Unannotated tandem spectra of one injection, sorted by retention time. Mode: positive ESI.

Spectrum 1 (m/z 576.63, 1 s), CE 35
324.00 100

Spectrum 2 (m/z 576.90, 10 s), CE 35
567.47 100

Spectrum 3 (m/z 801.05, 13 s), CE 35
665.61 100

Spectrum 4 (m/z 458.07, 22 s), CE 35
348.54 100

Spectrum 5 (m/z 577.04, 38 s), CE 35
429.44 100
551.96 64

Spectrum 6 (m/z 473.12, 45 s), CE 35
312.15 100

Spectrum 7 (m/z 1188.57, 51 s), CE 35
1179.46 100

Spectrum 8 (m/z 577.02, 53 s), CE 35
222.30 100

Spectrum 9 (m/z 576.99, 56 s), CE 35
1927.34 100

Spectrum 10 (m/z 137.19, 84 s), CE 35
98.55 100

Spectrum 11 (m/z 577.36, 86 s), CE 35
231.07 100

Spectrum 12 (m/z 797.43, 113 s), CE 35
251.61 100

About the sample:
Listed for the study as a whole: Medicago truncatula, blank sample
Instrument: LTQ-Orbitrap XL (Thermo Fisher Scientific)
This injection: treatment: 18O-labeled; cultivar: Jemalong A17; tissue: shoot
Project: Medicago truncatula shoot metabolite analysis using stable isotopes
